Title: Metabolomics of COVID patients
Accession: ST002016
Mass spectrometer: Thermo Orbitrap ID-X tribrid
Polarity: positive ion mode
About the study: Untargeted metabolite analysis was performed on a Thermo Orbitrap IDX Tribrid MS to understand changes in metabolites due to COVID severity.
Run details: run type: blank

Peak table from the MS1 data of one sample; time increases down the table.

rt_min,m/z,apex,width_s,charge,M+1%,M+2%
8.70,229.1412,3.9e5,23,-,-,-
8.70,245.0698,2.5e5,19,-,-,-
8.71,213.1487,2.6e5,18,-,-,-
8.74,127.0347,3.1e6,9,-,-,-
8.74,153.0339,2.1e5,81,-,-,-
8.77,132.9584,2.6e6,8,-,-,-
8.77,272.0344,3.2e5,52,-,-,-
8.78,149.9975,5.8e5,218,-,-,-
8.79,106.9640,2.4e6,8,-,-,-
8.80,70.9807,8.8e5,4,-,-,-
8.81,340.2093,3.1e5,5,-,-,-
8.81,108.9594,9.5e5,11,-,-,-
8.81,217.1436,4.4e5,36,-,-,-
8.81,203.1280,3.1e5,35,-,-,-
8.81,362.1913,2.8e5,6,2,45,-
8.83,273.0647,3.2e5,29,-,-,-
8.83,247.0477,2.6e5,50,-,-,-
8.84,311.1468,2.4e5,39,-,-,-
8.85,227.0593,2.5e5,37,-,-,-
8.86,123.0034,1.8e6,7,-,-,-
8.86,195.1381,5.2e5,11,-,-,-
8.87,106.9640,2.5e6,3,-,-,-
8.87,104.9483,1.4e6,15,-,-,-
8.87,155.1067,1.7e6,32,-,-,-
8.87,235.1306,5.0e5,19,-,-,-
8.88,89.9613,1.1e6,54,-,-,-
8.88,70.9807,1.1e6,9,-,-,-
8.88,195.1380,4.3e5,2,-,-,-
8.89,127.0347,3.0e6,8,-,-,-
8.92,195.1380,4.0e5,3,-,-,-
8.92,184.8851,3.0e5,44,-,-,-
8.93,106.9639,2.4e6,3,-,-,-
8.93,104.9635,2.4e6,2,-,-,-
8.94,259.0584,2.5e5,52,-,-,-
8.95,101.0086,2.5e6,15,1,3,-
8.95,122.9750,8.9e5,10,-,-,-
8.96,274.0501,4.6e5,37,-,-,-
8.96,277.0583,3.1e5,37,-,-,-
8.98,88.9687,1.4e6,5,-,-,-
8.99,195.1380,3.5e5,4,-,-,-
9.00,106.9640,2.3e6,3,-,-,-
9.00,228.1289,3.6e5,45,-,-,-
9.00,237.0880,2.3e5,42,-,-,-
9.01,229.0749,3.9e5,51,-,-,-
9.02,261.0633,1.4e6,54,-,-,-
9.02,183.1380,2.7e5,29,-,-,-
9.02,155.1067,1.7e6,4,-,-,-
9.02,257.0698,1.2e6,50,1,13,-
9.03,195.1380,3.5e5,4,-,-,-
9.03,362.2225,2.9e5,5,2,49,-
9.04,381.7267,2.5e5,6,2,54,-
9.05,104.9636,2.4e6,22,-,-,-
9.05,109.1014,2.0e6,37,1,9,-
9.05,211.0644,7.9e5,49,1,12,-
9.05,384.2044,3.4e5,5,-,-,-
9.06,258.0551,2.3e6,54,-,-,-
9.06,263.0588,5.7e5,53,-,-,-
9.06,227.1131,2.3e5,30,-,-,-
9.06,88.9687,1.5e6,9,-,-,-
9.08,127.0347,3.0e6,5,-,-,-
9.08,249.1080,4.9e5,51,-,-,-
9.10,195.1380,2.5e5,2,-,-,-
9.10,227.1256,3.5e6,48,-,-,-
9.10,155.1067,1.8e6,16,-,-,-
9.10,229.0371,2.7e5,50,-,-,-
9.11,101.0086,2.2e6,2,-,-,-
9.11,195.0993,1.8e6,51,1,10,-
9.11,187.1330,1.1e6,52,-,-,-
9.11,211.0943,9.6e5,37,-,-,-
9.11,173.1173,2.4e5,50,-,-,-
9.12,239.1643,2.4e5,3,-,-,-
9.13,106.9640,2.3e6,8,-,-,-
9.13,195.1380,2.5e5,2,-,-,-
9.14,137.0962,3.7e5,54,-,-,-
9.14,243.0905,5.6e5,48,-,-,-
9.15,122.9750,9.5e5,6,-,-,-
9.20,181.0836,2.2e5,30,-,-,-
9.22,101.0086,2.2e6,8,-,-,-
9.22,123.0034,1.8e6,17,-,-,-
9.22,211.1306,3.1e5,35,-,-,-
9.22,195.1380,3.0e5,8,-,-,-
9.22,163.0755,4.8e5,40,-,-,-
9.24,70.9807,9.9e5,20,-,-,-
9.24,406.2173,4.2e5,6,2,42,-
9.24,403.7398,3.8e5,4,2,40,-
9.24,163.9797,3.4e5,2,-,-,-
9.25,384.2356,3.7e5,4,-,-,-
9.26,104.9483,1.4e6,10,-,-,-
9.28,95.0086,3.3e5,160,-,-,-
9.28,127.0347,3.2e6,12,-,-,-
9.28,108.9594,9.0e5,9,-,-,-
9.30,253.0684,5.1e5,25,-,-,-
9.30,195.1380,3.5e5,6,-,-,-
9.31,152.9693,1.3e6,59,-,-,-
9.32,134.9966,5.6e5,42,-,-,-
9.32,123.0034,2.0e6,3,-,-,-
9.35,106.9639,2.4e6,2,-,-,-
9.36,182.9025,5.7e5,76,-,-,-
9.37,181.1200,2.5e5,51,-,-,-
9.38,119.9870,4.4e5,96,-,-,-
